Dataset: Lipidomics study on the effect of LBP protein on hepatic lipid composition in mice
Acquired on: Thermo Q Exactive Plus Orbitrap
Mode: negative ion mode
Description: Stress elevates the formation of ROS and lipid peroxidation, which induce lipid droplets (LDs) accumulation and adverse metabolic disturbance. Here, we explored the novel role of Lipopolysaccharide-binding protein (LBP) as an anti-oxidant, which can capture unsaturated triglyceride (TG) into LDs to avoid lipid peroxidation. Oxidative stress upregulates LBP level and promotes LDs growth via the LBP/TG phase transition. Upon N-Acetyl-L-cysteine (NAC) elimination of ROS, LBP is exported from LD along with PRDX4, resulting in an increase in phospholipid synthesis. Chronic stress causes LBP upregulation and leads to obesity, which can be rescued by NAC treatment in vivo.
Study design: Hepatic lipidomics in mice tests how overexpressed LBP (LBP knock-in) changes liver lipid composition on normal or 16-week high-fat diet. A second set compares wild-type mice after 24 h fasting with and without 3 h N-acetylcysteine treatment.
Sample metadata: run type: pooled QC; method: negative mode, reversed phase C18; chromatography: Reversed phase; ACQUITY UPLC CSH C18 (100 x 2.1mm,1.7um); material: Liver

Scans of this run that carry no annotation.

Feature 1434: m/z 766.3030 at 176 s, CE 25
mz,intensity
146.9594,8
174.9542,100
226.7896,3
242.9417,9
549.2114,2
714.5066,1

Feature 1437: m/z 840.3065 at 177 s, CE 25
mz,intensity
112.9838,100
174.9544,6
180.9708,18
221.7914,5
248.8978,30
248.9578,25
316.8851,7
338.9699,5
731.0517,5

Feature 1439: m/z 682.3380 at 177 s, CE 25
mz,intensity
102.9869,6
115.9187,6
130.9818,36
158.9765,100
237.0228,4
430.8297,4
576.3122,6
622.2914,14

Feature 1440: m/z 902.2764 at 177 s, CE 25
mz,intensity
174.9542,100
230.2701,9
242.9416,69
310.9308,12
343.6721,7
386.1835,8
424.3566,7
549.2137,8

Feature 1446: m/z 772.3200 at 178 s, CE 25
mz,intensity
112.9838,100
123.0980,2
141.0991,1
159.0662,1
180.9106,4
180.9710,10
248.8982,14
248.9588,7

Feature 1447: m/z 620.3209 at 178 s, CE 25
mz,intensity
79.9557,3
96.9583,100
224.0670,2
254.1867,1

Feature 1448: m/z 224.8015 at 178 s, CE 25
mz,intensity
126.9030,6
224.8015,100

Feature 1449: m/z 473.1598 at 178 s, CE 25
mz,intensity
78.8948,8
87.9231,13
103.9184,47
148.8871,8
154.9778,7
166.9771,17
190.9258,15
243.2541,8
283.2402,9
327.2309,15
331.0781,9
383.1681,11
422.4239,8
429.1737,100
473.1589,19

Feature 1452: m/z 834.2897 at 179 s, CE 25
mz,intensity
80.0220,2
112.9841,2
146.9595,5
174.9541,100
189.1600,2
242.9415,40
242.9679,4
310.9282,3
378.2993,3
385.2047,2
549.2144,5
572.0942,2
617.1957,3

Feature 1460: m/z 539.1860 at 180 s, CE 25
mz,intensity
130.0319,8
177.1372,6
182.9530,18
210.9480,70
228.9587,57
259.1095,9
277.1209,36
279.2324,32
284.2644,10
481.3097,13
493.1815,30
511.1911,100
539.1838,19

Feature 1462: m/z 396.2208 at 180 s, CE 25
mz,intensity
126.0573,12
144.8698,13
190.9275,18
191.9290,24
194.9093,15
223.1199,12
284.2455,60
328.2346,100
396.2184,48

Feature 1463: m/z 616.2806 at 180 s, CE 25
mz,intensity
96.9586,2
112.9839,4
196.0367,7
224.0684,2
264.0110,3
283.2620,47
296.2500,2
349.9603,3
480.3060,100
502.2796,2
502.4077,2
548.2865,22

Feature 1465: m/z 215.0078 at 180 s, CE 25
mz,intensity
214.9591,1
215.0078,100
215.0468,1
215.0563,1
215.1267,1

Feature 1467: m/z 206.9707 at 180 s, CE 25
mz,intensity
118.9912,15
121.0276,1
162.9809,100
206.9707,46

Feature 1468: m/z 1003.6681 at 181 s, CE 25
mz,intensity
82.0487,1
174.9532,1
196.0357,6
214.0469,2
227.0576,3
283.2256,3
283.2622,81
400.6912,1
423.8483,1
480.3062,100

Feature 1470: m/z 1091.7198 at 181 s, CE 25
mz,intensity
110.9161,2
163.1102,2
224.0665,3
283.2623,42
394.0054,2
508.3374,100
508.4244,5
568.3575,6
776.7247,2
908.7115,2

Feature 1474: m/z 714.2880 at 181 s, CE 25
mz,intensity
96.9583,15
102.9472,32
146.9369,100
190.9269,44
271.8766,13
351.0521,13
564.2675,34
600.2535,22
608.2638,41
654.2602,19

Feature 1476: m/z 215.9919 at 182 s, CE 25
mz,intensity
144.0070,2
215.9915,100

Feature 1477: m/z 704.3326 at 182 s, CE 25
mz,intensity
110.9739,2
112.9838,100
144.8709,1
165.1265,2
180.9708,7
283.2619,2
373.9941,1
508.3390,3
576.3091,2
658.2643,1

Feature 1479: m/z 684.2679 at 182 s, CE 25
mz,intensity
110.1240,1
112.9838,13
115.0384,2
160.9745,1
161.8543,1
196.0358,9
264.0234,2
283.2621,45
297.9060,1
351.2484,3
353.9303,4
371.9421,7
480.3065,100
480.3659,2
502.2824,2
548.2900,22
624.3035,8
638.2071,6

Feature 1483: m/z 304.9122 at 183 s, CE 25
mz,intensity
97.0074,1
130.9819,2
134.8950,2
137.8210,2
146.9589,15
158.9769,5
174.9285,2
174.9541,100
217.9801,1
248.9227,2
276.9177,2
304.9112,5

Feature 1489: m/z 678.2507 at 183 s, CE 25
mz,intensity
146.9590,1
174.9541,5
196.0361,5
223.9604,2
226.8594,4
236.9461,10
279.9878,8
297.9987,15
304.9337,9
325.9938,28
365.9846,8
403.1941,2
413.2189,18
428.2653,2
447.1774,2
518.2537,4
564.2581,100
632.2455,13

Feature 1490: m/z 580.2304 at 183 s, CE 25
mz,intensity
78.9573,19
182.0210,7
196.0364,14
211.9404,6
249.9551,9
251.9718,13
267.9655,13
269.9812,15
281.9450,16
285.9764,72
295.9240,20
295.9614,7
299.9549,9
478.2023,10
534.2255,33
536.2409,100
552.2359,60
580.2319,89

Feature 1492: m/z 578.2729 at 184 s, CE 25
mz,intensity
78.9573,15
96.9582,100
115.0384,67
146.9885,8
174.8273,6
194.0187,10
196.0359,11
214.0780,7
223.7732,8
237.9003,9
279.9511,9
283.2628,28
283.9813,21
293.9264,96
311.9347,11
480.3052,12
534.2469,26

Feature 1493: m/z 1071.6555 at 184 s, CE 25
mz,intensity
196.0354,6
239.1158,3
244.1389,2
283.2621,41
424.0132,2
480.3064,100
480.3668,2
548.2953,17

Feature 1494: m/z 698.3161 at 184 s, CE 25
mz,intensity
146.9593,21
174.9541,100
197.1886,2
285.9338,2

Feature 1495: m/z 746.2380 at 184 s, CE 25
mz,intensity
113.1012,4
127.8678,4
174.9540,16
190.0017,5
236.9466,20
279.9878,8
297.9975,9
304.9330,40
325.9942,32
365.9825,11
372.9205,32
391.0480,4
413.2180,25
434.4145,4
564.2581,100
632.2454,46
678.2398,11

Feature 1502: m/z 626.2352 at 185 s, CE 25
mz,intensity
102.9548,35
263.0509,22
285.9784,27
295.9232,24
536.2390,42
580.2311,100

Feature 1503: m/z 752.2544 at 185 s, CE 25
mz,intensity
112.9839,34
196.0366,6
226.7663,15
264.0226,6
283.2613,28
333.8426,3
351.2513,4
378.8777,10
399.9376,6
430.8703,4
459.7919,3
472.9302,4
480.3064,100
502.2896,5
548.2916,42
616.2668,5
638.1960,10
706.1913,9

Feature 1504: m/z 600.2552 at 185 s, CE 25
mz,intensity
96.9583,100
144.8653,2
196.0353,3
227.2774,4
231.7392,2
272.9382,2
283.2616,25
284.2641,4
315.9812,10
333.9910,9
480.3049,18
